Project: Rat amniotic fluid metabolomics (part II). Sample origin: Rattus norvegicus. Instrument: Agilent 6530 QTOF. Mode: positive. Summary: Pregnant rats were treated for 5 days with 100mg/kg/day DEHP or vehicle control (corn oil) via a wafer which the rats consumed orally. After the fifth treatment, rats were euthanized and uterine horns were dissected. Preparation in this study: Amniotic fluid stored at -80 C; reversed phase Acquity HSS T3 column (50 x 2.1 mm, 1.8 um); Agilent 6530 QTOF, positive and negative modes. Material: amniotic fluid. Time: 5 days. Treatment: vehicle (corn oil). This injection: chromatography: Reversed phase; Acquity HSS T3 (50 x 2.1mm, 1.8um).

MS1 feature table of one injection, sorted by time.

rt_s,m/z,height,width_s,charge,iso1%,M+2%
282,273.219,1.9e3,4,-,-,-
282,251.071,9.2e3,10,1,13,-
282,216.060,2.2e3,9,-,-,-
283,215.023,7.9e3,10,-,-,-
283,267.045,2.9e3,10,-,-,-
284,166.081,2.5e3,8,-,-,-
286,202.048,4.5e3,8,-,-,-
287,105.034,2.2e3,8,-,-,-
288,151.036,2.3e3,45,-,-,-
290,261.132,6.0e3,6,-,-,-
291,266.138,2.4e3,6,-,-,-
291,369.215,2.1e3,12,2,50,-
291,110.009,4.3e3,95,-,-,-
291,130.159,2.2e3,7,-,-,-
292,190.050,7.6e3,10,-,-,-
294,129.980,3.3e3,23,-,-,-
295,228.064,7.9e3,4,-,-,-
295,229.064,4.3e3,5,-,-,-
295,184.995,1.9e3,6,-,-,-
298,143.998,2.8e3,25,-,-,-
298,157.058,1.9e3,6,-,-,-
298,256.116,3.7e3,8,-,-,-
299,234.134,6.9e3,8,-,-,-
300,281.100,5.1e3,5,1,18,-
301,277.134,3.3e3,5,-,-,-
302,143.999,3.0e3,10,-,-,-
302,166.086,3.7e3,14,-,-,-
303,232.118,2.1e3,15,-,-,-
304,329.111,2.7e3,9,1,19,20
304,197.081,2.0e3,3,-,-,-
304,185.000,2.0e3,8,-,-,-
305,158.003,5.1e3,107,-,-,-
305,151.037,2.0e3,13,-,-,-
306,126.984,7.2e3,110,-,-,-
306,132.004,3.2e3,33,-,-,-
308,143.034,2.1e3,22,-,-,-
308,144.984,1.9e3,3,-,-,-
308,172.977,1.2e4,155,-,-,-
308,129.983,3.3e3,12,-,-,-
308,202.084,2.5e3,3,-,-,-
309,249.121,2.0e3,2,-,-,-
311,144.007,2.9e3,8,-,-,-
313,182.995,3.8e3,4,-,-,-
313,129.988,2.9e3,5,-,-,-
313,261.134,6.6e3,5,-,-,-
313,211.154,4.2e3,4,-,-,-
314,262.134,1.9e3,5,-,-,-
316,178.132,1.9e3,15,-,-,-
316,182.998,3.5e3,6,-,-,-
318,93.055,7.3e3,7,1,7,-
318,65.047,2.3e3,6,-,-,-
318,273.076,5.1e3,7,-,-,-
319,274.082,2.6e3,7,-,-,-
319,120.054,1.2e4,8,-,-,-
320,129.989,3.1e3,4,-,-,-
321,185.006,2.1e3,18,-,-,-
322,86.099,4.0e3,138,-,-,-
325,126.993,6.8e3,15,-,-,-
325,435.213,1.9e3,6,-,-,-
325,251.057,7.6e3,5,1,27,-
325,151.043,2.0e3,7,-,-,-
326,181.091,5.2e3,5,1,10,-
327,170.027,6.8e3,11,-,-,-
327,144.003,2.9e3,15,-,-,-
328,143.041,2.0e3,19,-,-,-
330,129.991,3.2e3,16,-,-,-
334,129.985,3.3e3,10,-,-,-
334,140.069,2.4e3,34,-,-,-
334,281.101,2.3e3,5,-,-,-
334,143.036,2.1e3,12,-,-,-
337,194.112,4.1e3,3,-,-,-
339,537.751,2.3e3,7,-,-,-
339,281.101,3.2e3,5,-,-,-
340,132.103,8.0e3,259,-,-,-
341,537.256,2.9e3,11,2,69,-
341,537.504,2.9e3,12,-,-,-
343,212.082,3.3e3,5,-,-,-
343,256.117,2.3e3,4,-,-,-
345,116.071,2.7e3,171,-,-,-
346,184.998,2.2e3,19,-,-,-
346,212.089,2.0e3,4,-,-,-
347,334.142,7.0e3,9,1,19,-
348,197.079,2.0e3,6,-,-,-
349,129.981,3.6e3,16,-,-,-
350,213.080,2.6e3,9,-,-,-
350,151.038,2.2e3,61,-,-,-
350,143.999,3.4e3,19,-,-,-
351,85.044,2.1e3,17,-,-,-
353,134.041,2.1e3,56,-,-,-
360,305.158,4.7e3,8,1,15,-
361,143.034,2.4e3,56,-,-,-
366,211.094,1.9e3,6,-,-,-
368,195.114,3.0e3,5,-,-,-
368,184.997,2.4e3,23,-,-,-
368,263.139,2.5e3,26,-,-,-
369,85.043,2.1e3,15,-,-,-
372,185.128,2.4e3,5,-,-,-
374,140.068,2.5e3,144,-,-,-
377,162.540,4.8e3,6,2,21,-
377,267.078,5.6e3,4,-,-,-
